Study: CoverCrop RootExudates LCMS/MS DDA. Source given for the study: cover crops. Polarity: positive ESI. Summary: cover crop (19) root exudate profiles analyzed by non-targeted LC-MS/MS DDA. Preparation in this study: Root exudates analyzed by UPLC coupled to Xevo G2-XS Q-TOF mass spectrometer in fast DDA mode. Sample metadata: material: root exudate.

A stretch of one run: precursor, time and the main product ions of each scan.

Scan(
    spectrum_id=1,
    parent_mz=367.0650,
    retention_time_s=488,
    mz=[132.015, 149.022, 149.032, 149.043, 151.038, 160.989, 161.035, 167.994, 204.978, 204.991, 206.019, 207.074, 208.077, 226.038, 263.022, 265.111, 277.155, 285.956],
    i=[701, 860, 430, 186, 277, 322, 758, 380, 1000, 200, 244, 286, 265, 250, 577, 229, 186, 208]
)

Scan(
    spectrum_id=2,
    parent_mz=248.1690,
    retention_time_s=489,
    mz=[83.062, 93.040, 97.042, 105.073, 109.100, 124.077, 125.103, 129.074, 150.104, 174.143, 179.094, 190.170, 191.118, 215.063, 215.084, 218.103, 233.126, 234.145],
    i=[284, 363, 265, 1000, 500, 306, 343, 471, 510, 284, 353, 441, 294, 284, 490, 584, 520, 510]
)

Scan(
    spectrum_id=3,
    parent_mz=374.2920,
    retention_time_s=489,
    mz=[111.087, 149.029, 152.055, 157.097, 164.113, 171.050, 178.132, 189.056, 204.114, 205.122, 207.065, 214.101, 233.116, 253.114, 255.229, 255.242, 317.170, 332.235],
    i=[76, 203, 63, 88, 79, 86, 86, 69, 81, 120, 111, 130, 65, 116, 1000, 616, 106, 86]
)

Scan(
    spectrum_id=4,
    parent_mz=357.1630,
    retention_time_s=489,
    mz=[107.084, 121.105, 135.117, 145.107, 149.131, 163.111, 173.098, 177.129, 187.108, 191.104, 191.115, 205.123, 206.126, 233.122, 234.121, 237.155, 265.144, 276.100],
    i=[54, 52, 52, 68, 56, 213, 58, 1000, 77, 184, 108, 880, 83, 71, 53, 100, 61, 103]
)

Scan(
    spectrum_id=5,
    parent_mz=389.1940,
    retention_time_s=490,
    mz=[65.042, 114.099, 119.094, 157.103, 164.110, 187.104, 187.115, 191.110, 199.092, 206.150, 219.102, 220.106, 247.215, 308.171, 313.203, 371.238, 372.181, 389.193],
    i=[91, 86, 83, 83, 99, 389, 1000, 171, 69, 124, 91, 80, 86, 75, 80, 215, 130, 127]
)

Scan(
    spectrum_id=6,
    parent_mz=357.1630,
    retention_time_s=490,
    mz=[119.086, 135.113, 135.119, 145.107, 149.094, 149.136, 163.104, 163.116, 164.117, 173.090, 177.129, 178.126, 191.108, 205.124, 206.127, 214.090, 219.108, 265.145],
    i=[64, 70, 114, 66, 79, 59, 184, 446, 48, 52, 813, 55, 653, 1000, 54, 118, 70, 119]
)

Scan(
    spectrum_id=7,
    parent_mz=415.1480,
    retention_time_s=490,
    mz=[111.081, 119.090, 153.102, 189.120, 207.081, 216.142, 255.142, 275.152, 331.145, 331.704, 334.849, 339.132, 356.069, 358.230, 375.119, 375.146, 375.210, 397.259],
    i=[440, 507, 427, 427, 387, 507, 480, 627, 413, 507, 1000, 413, 387, 360, 387, 586, 707, 587]
)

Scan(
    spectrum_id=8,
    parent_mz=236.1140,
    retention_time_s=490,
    mz=[79.054, 93.067, 131.086, 138.091, 138.146, 145.102, 176.156, 189.082, 192.097, 206.095, 207.102, 208.116, 220.111, 221.093, 221.115, 221.128, 222.110, 222.126],
    i=[128, 144, 153, 159, 206, 125, 131, 125, 163, 310, 181, 419, 325, 138, 1000, 924, 228, 216]
)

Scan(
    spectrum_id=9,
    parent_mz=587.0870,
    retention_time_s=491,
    mz=[133.109, 157.052, 207.062, 207.074, 208.063, 253.170, 265.111, 284.170, 337.169, 364.186, 413.045, 413.136, 414.132, 437.163, 446.808, 492.200, 531.266, 578.159],
    i=[214, 772, 603, 1000, 247, 253, 422, 234, 240, 292, 266, 350, 285, 273, 863, 227, 299, 234]
)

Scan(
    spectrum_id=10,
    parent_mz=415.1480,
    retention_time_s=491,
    mz=[119.082, 149.024, 149.038, 171.060, 209.048, 226.111, 247.142, 250.186, 293.820, 300.115, 314.219, 315.190, 339.120, 341.183, 366.189, 397.217, 398.008, 398.312],
    i=[716, 784, 450, 817, 483, 817, 883, 517, 517, 750, 817, 1000, 483, 466, 567, 734, 817, 600]
)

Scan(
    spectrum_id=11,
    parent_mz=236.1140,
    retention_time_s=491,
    mz=[91.059, 95.053, 104.959, 109.056, 130.030, 135.089, 136.890, 145.106, 149.903, 152.114, 155.021, 208.113, 209.121, 220.114, 221.116, 221.124, 222.121, 234.138],
    i=[140, 240, 114, 228, 111, 161, 117, 123, 158, 126, 129, 266, 114, 181, 372, 1000, 212, 114]
)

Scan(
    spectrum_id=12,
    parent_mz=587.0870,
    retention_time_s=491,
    mz=[138.062, 149.025, 157.051, 207.061, 215.051, 247.094, 264.125, 265.106, 277.070, 331.272, 355.082, 363.155, 396.135, 413.131, 543.243, 545.294, 547.213, 578.818],
    i=[313, 447, 507, 360, 360, 547, 313, 407, 307, 380, 482, 460, 300, 1000, 433, 367, 340, 293]
)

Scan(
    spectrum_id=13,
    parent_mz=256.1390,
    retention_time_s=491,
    mz=[91.054, 95.089, 96.046, 96.053, 105.035, 109.106, 129.067, 131.087, 132.093, 146.094, 146.103, 148.093, 156.093, 170.105, 174.091, 186.094, 186.132, 223.150],
    i=[88, 90, 446, 117, 294, 121, 176, 159, 83, 152, 143, 99, 164, 128, 1000, 190, 91, 81]
)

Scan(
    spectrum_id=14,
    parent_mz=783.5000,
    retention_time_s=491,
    mz=[113.014, 265.119, 302.079, 367.087, 375.102, 389.130, 450.284, 615.111, 615.986, 632.316, 654.727, 717.228, 717.469, 753.891, 762.359, 765.387, 766.410, 783.510],
    i=[13, 17, 9, 22, 9, 10, 9, 9, 12, 10, 14, 13, 9, 10, 12, 10, 11, 1000]
)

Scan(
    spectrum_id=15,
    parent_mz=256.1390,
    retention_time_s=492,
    mz=[91.058, 96.044, 96.049, 96.057, 129.067, 129.074, 132.098, 146.109, 171.109, 173.117, 174.094, 175.098, 186.085, 186.109, 199.137, 211.053, 211.073, 238.220],
    i=[74, 265, 315, 147, 93, 157, 103, 258, 240, 103, 1000, 63, 99, 61, 74, 84, 111, 170]
)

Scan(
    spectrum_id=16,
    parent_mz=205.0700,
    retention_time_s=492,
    mz=[105.068, 127.054, 128.060, 130.086, 131.089, 143.090, 164.064, 175.075, 178.080, 189.069, 190.070, 190.079, 191.072, 191.085, 202.072, 202.085, 203.079, 203.088],
    i=[87, 333, 91, 88, 69, 91, 129, 73, 179, 311, 122, 713, 160, 96, 164, 208, 243, 1000]
)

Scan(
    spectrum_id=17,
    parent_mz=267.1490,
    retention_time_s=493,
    mz=[81.074, 105.066, 107.059, 110.995, 133.106, 135.125, 137.097, 145.108, 147.116, 161.132, 161.137, 164.133, 185.129, 186.109, 210.128, 217.199, 249.088, 250.077],
    i=[584, 1000, 775, 584, 550, 505, 405, 621, 494, 899, 449, 393, 382, 416, 430, 550, 416, 427]
)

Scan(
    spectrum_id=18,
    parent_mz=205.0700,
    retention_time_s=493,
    mz=[83.087, 91.058, 115.063, 127.050, 127.057, 135.088, 139.068, 145.109, 160.116, 164.065, 178.076, 189.077, 190.078, 191.079, 191.089, 202.078, 202.090, 203.086],
    i=[69, 101, 126, 220, 75, 112, 80, 235, 117, 151, 233, 384, 526, 98, 89, 309, 231, 1000]
)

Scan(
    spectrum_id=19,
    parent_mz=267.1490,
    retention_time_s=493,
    mz=[95.088, 105.077, 119.093, 120.094, 121.105, 123.116, 147.114, 157.095, 161.134, 175.148, 177.178, 191.183, 210.123, 225.152, 240.094, 250.073, 250.092, 252.084],
    i=[641, 750, 1000, 663, 511, 631, 663, 718, 827, 685, 511, 609, 500, 978, 522, 783, 587, 555]
)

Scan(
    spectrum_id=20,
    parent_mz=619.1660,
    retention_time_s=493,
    mz=[149.024, 175.111, 207.059, 207.072, 247.103, 297.042, 339.095, 355.079, 356.098, 356.154, 413.124, 414.120, 414.152, 435.178, 471.171, 471.182, 560.275, 579.238],
    i=[178, 103, 98, 362, 207, 257, 82, 234, 95, 82, 1000, 161, 93, 82, 96, 151, 80, 143]
)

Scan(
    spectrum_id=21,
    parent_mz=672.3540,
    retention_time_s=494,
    mz=[229.039, 318.171, 440.253, 468.002, 470.083, 520.916, 526.091, 548.409, 575.966, 578.154, 578.518, 590.996, 631.115, 644.783, 653.931, 655.303, 655.365, 672.348],
    i=[72, 84, 66, 72, 82, 129, 91, 82, 129, 70, 97, 86, 66, 93, 74, 131, 78, 1000]
)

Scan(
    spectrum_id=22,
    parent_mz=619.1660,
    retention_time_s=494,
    mz=[149.021, 189.050, 207.065, 208.069, 247.107, 265.104, 297.037, 355.076, 355.091, 356.082, 413.121, 413.141, 414.131, 414.145, 471.168, 521.084, 581.833, 592.279],
    i=[116, 147, 419, 109, 87, 117, 147, 524, 451, 92, 1000, 116, 108, 108, 598, 82, 89, 120]
)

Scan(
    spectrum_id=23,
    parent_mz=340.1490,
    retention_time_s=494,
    mz=[97.099, 118.945, 161.099, 186.085, 187.116, 193.083, 195.143, 200.138, 207.128, 230.061, 246.113, 258.229, 281.242, 300.171, 302.173, 322.162, 323.112, 323.270],
    i=[388, 373, 701, 552, 448, 671, 388, 537, 403, 970, 477, 477, 418, 1000, 806, 612, 522, 373]
)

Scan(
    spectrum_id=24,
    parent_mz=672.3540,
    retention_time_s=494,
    mz=[207.072, 229.051, 265.118, 347.169, 378.198, 385.204, 411.205, 435.749, 460.149, 505.186, 582.135, 588.230, 631.243, 631.342, 638.803, 654.306, 654.441, 672.360],
    i=[41, 77, 37, 43, 54, 34, 42, 45, 39, 33, 76, 32, 30, 29, 41, 34, 37, 1000]
)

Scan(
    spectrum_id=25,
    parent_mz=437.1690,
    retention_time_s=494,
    mz=[88.054, 112.114, 134.098, 159.077, 205.167, 212.081, 214.125, 226.134, 320.218, 342.149, 353.121, 355.137, 356.128, 396.196, 402.260, 415.233, 419.207, 420.388],
    i=[420, 812, 435, 420, 478, 1000, 667, 522, 551, 522, 536, 704, 768, 580, 449, 464, 464, 449]
)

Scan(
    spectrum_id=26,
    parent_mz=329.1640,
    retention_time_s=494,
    mz=[107.086, 121.103, 135.079, 135.114, 135.126, 145.099, 149.096, 160.114, 163.111, 163.122, 164.123, 177.130, 189.002, 191.108, 224.073, 227.145, 289.164, 289.192],
    i=[75, 79, 53, 99, 58, 92, 134, 49, 522, 167, 136, 99, 53, 1000, 53, 52, 71, 67]
)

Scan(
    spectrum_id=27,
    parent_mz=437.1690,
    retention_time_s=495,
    mz=[109.106, 122.068, 149.028, 183.179, 194.128, 231.117, 234.100, 238.147, 251.091, 280.166, 311.224, 355.135, 355.266, 356.163, 390.289, 396.183, 403.247, 409.177],
    i=[647, 588, 397, 1000, 573, 559, 691, 573, 559, 544, 485, 662, 735, 647, 485, 500, 721, 485]
)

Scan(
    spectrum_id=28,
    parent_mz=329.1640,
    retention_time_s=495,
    mz=[77.039, 121.101, 121.114, 135.082, 135.118, 143.092, 145.099, 160.012, 163.113, 164.118, 175.910, 187.786, 191.107, 192.108, 201.110, 228.095, 237.156, 247.219],
    i=[57, 72, 75, 84, 87, 55, 242, 55, 575, 101, 72, 64, 1000, 110, 81, 122, 69, 57]
)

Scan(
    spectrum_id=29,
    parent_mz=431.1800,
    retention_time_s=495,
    mz=[93.072, 173.133, 206.148, 215.180, 217.031, 221.113, 258.120, 264.176, 273.100, 280.277, 302.806, 325.079, 326.973, 329.248, 355.103, 365.145, 371.186, 390.323],
    i=[197, 204, 225, 197, 197, 204, 245, 313, 1000, 245, 401, 204, 231, 388, 231, 320, 211, 299]
)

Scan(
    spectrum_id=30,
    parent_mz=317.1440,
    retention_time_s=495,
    mz=[114.017, 131.044, 149.096, 190.165, 227.175, 233.210, 236.097, 242.164, 248.241, 254.134, 257.132, 261.115, 271.236, 272.202, 277.163, 277.186, 300.282, 317.145],
    i=[740, 303, 254, 218, 211, 204, 366, 380, 204, 310, 211, 1000, 247, 303, 825, 204, 711, 211]
)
